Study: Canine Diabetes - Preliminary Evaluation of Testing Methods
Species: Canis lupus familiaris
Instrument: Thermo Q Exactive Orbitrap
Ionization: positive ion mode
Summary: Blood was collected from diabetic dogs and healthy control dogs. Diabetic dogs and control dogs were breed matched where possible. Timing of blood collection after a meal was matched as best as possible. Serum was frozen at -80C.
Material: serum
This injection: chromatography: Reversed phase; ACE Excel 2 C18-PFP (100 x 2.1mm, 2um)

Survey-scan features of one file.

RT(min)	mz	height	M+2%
9.42	220.0422	3.3e5	-
9.43	322.1793	4.8e5	-
9.43	102.0063	3.1e5	-
9.43	83.5169	2.5e5	-
9.44	267.1197	2.4e5	-
9.44	95.0438	2.7e5	-
9.45	216.1589	3.1e5	-
9.45	79.0178	2.7e5	-
9.45	198.1484	2.1e5	-
9.46	82.0221	6.3e5	-
9.46	82.5371	3.7e5	-
9.46	83.5168	2.3e5	-
9.46	384.2947	1.7e5	-
9.46	345.2263	4.0e5	-
9.47	99.0138	2.6e5	-
9.47	212.6035	1.9e5	-
9.47	95.0438	2.7e5	-
9.47	83.5168	2.2e5	-
9.48	239.1248	3.0e5	-
9.49	82.0221	6.8e5	-
9.49	95.0438	2.7e5	-
9.49	83.5168	2.4e5	-
9.49	104.5318	1.7e5	-
9.50	90.5067	2.9e5	-
9.50	327.2156	2.5e5	-
9.50	98.0141	2.2e5	-
9.52	82.0221	5.9e5	-
9.53	222.0578	1.9e5	-
9.54	218.2110	3.4e5	-
9.54	102.0075	2.8e5	-
9.54	176.0702	1.7e5	-
9.55	90.5068	3.0e5	-
9.56	82.0221	6.1e5	-
9.56	95.0438	2.5e5	-
9.56	99.0138	2.5e5	-
9.56	84.0637	2.8e5	-
9.57	201.1116	2.4e5	-
9.57	161.0594	2.5e5	-
9.57	79.0178	2.5e5	-
9.58	90.5067	2.7e5	-
9.58	84.0637	3.3e5	-
9.58	227.0907	1.7e5	-
9.59	102.0061	3.2e5	-
9.59	95.0438	2.4e5	-
9.59	82.5371	3.7e5	-
9.60	88.0757	2.4e5	-
9.61	232.0963	2.0e5	-
9.61	82.0221	5.7e5	-
9.62	82.5371	3.4e5	-
9.63	79.0178	2.4e5	-
9.63	345.2263	2.2e5	-
9.64	99.0138	2.5e5	-
9.66	79.0178	2.6e5	-
9.67	286.2005	1.7e5	-
9.67	90.5068	3.0e5	-
9.68	82.5371	3.9e5	-
9.69	82.0221	5.9e5	-
9.69	295.1508	3.1e5	-
9.70	233.1741	2.9e5	-
9.70	255.1563	2.6e5	-
9.70	79.0177	2.3e5	-
9.71	84.0637	2.8e5	-
9.71	83.5168	2.1e5	-
9.71	147.0620	2.8e5	-
9.71	160.0753	5.3e5	-
9.72	82.0221	6.1e5	-
9.72	146.0598	5.0e5	-
9.73	272.1307	8.7e5	-
9.73	90.5068	3.2e5	-
9.74	271.1222	2.0e5	-
9.74	136.0651	1.8e5	-
9.75	82.0221	6.1e5	-
9.75	254.0839	3.2e5	-
9.75	83.5168	2.2e5	-
9.75	135.0802	2.6e5	-
9.75	233.0778	9.7e5	-
9.75	141.1272	1.8e5	-
9.75	149.0594	1.7e5	-
9.76	211.0959	1.8e5	-
9.76	102.0063	3.2e5	-
9.77	82.5371	3.6e5	-
9.77	90.5067	3.1e5	-
9.78	303.0967	4.5e5	-
9.78	84.0637	2.9e5	-
9.79	70.0125	7.9e5	-
9.80	79.0178	2.5e5	-
9.80	83.5168	2.0e5	-
9.80	82.5371	3.2e5	-
9.81	90.5067	3.2e5	-
9.81	295.1510	1.8e5	-
9.81	95.0438	2.8e5	-
9.82	82.0221	5.8e5	-
9.83	89.5066	1.3e6	-
9.83	90.5067	3.1e5	-
9.83	82.5371	3.0e5	-
9.84	95.0438	2.6e5	-
9.84	82.0221	6.4e5	-
9.85	185.1165	2.8e5	17
9.85	83.5168	2.1e5	-
9.85	162.0672	5.0e5	-
9.85	90.5067	3.1e5	-
9.85	203.1273	2.2e5	-
9.85	130.0649	7.6e5	-
9.85	148.5387	2.4e5	-
9.86	83.5168	2.1e5	-
9.86	89.5066	1.3e6	-
9.86	95.0443	2.7e5	-
9.86	82.5371	3.3e5	-
9.86	90.5067	3.2e5	-
9.88	327.2157	2.5e5	-
9.88	363.2158	2.1e5	-
9.90	82.0221	5.4e5	-
9.90	83.5168	2.1e5	-
9.90	128.0484	3.0e5	-
9.91	84.0637	3.8e5	-
9.91	82.5371	3.1e5	-
9.91	185.0804	2.0e5	-
9.91	442.3365	2.0e5	-
9.91	190.0494	1.7e5	-
9.92	209.1167	2.4e5	-
9.92	83.5168	1.9e5	-
9.92	183.1012	1.3e6	-
9.92	174.0672	1.1e6	-
9.92	153.5540	4.5e5	-
9.92	152.0543	1.7e5	-
9.92	88.0757	2.4e5	-
9.93	82.0221	5.6e5	-
9.93	416.3149	1.2e6	5
9.93	223.1687	4.0e5	-
9.95	82.5371	3.2e5	-
9.95	83.5168	2.2e5	-
9.96	207.1011	3.9e5	-
9.96	222.1459	3.1e5	-
9.97	90.5067	3.3e5	-
9.98	102.0076	2.8e5	-
10.00	200.1640	3.9e5	-
10.00	147.0438	4.3e5	-
10.00	221.0917	2.1e5	-
10.00	123.0439	1.1e6	-
10.00	172.0572	8.6e5	-
10.00	194.0520	8.4e5	-
10.00	70.0125	5.8e5	-
10.00	273.0750	4.8e5	-
10.00	159.5302	4.4e5	-
10.00	304.1146	4.3e5	-
10.00	201.5701	3.3e5	-
10.00	533.3247	3.2e5	-
10.00	223.0491	3.0e5	-
10.00	346.0700	3.0e5	-
10.00	107.0485	2.5e5	-
10.00	366.0850	2.4e5	-
10.00	601.2062	2.3e5	-
10.00	607.2224	2.1e5	-
10.00	377.0784	2.1e5	38
10.00	326.0965	2.0e5	-
10.00	305.0434	2.0e5	-
10.00	152.5604	2.0e5	-
10.00	361.1058	1.8e5	-
10.01	119.0490	5.1e5	-
10.01	516.2983	3.8e5	5
10.01	175.5355	3.0e5	-
10.01	79.0178	2.7e5	-
10.01	164.0684	2.0e5	-
10.01	169.1219	1.9e5	-
10.01	160.5493	1.8e5	-
10.01	441.6697	1.8e5	-
10.01	391.2084	2.8e5	-
10.01	402.1325	2.5e5	-
10.01	230.1746	3.8e5	-
10.01	252.1564	2.8e5	-
10.01	498.2877	2.8e5	-
10.01	333.2051	2.7e5	-
10.01	351.2156	1.8e5	-
10.01	212.1638	1.8e5	-
10.02	377.1850	1.8e5	-
10.03	90.5068	3.9e5	-
10.03	216.1953	1.9e5	-
10.04	265.0812	4.9e5	-
10.04	89.5067	1.3e6	-
10.05	70.0125	8.0e5	-
10.05	223.1687	2.6e5	-
10.05	82.0221	5.7e5	-
10.05	82.5371	3.2e5	-
10.05	95.0438	3.1e5	-
10.05	234.1152	2.9e5	-
10.05	83.5169	2.2e5	-
10.05	263.1611	2.2e5	-
10.07	237.1092	2.3e5	-
10.08	82.5371	3.4e5	-
10.08	99.0138	2.2e5	-
10.09	241.1063	1.7e5	-
10.09	90.5068	3.9e5	-
10.10	92.5223	4.2e5	-
10.10	83.5169	2.3e5	-
10.10	110.5217	1.1e6	-
10.11	82.5371	3.1e5	-
10.12	82.0221	6.1e5	-
10.12	90.5067	3.9e5	-
10.13	70.0125	8.0e5	-
10.13	95.0438	2.7e5	-
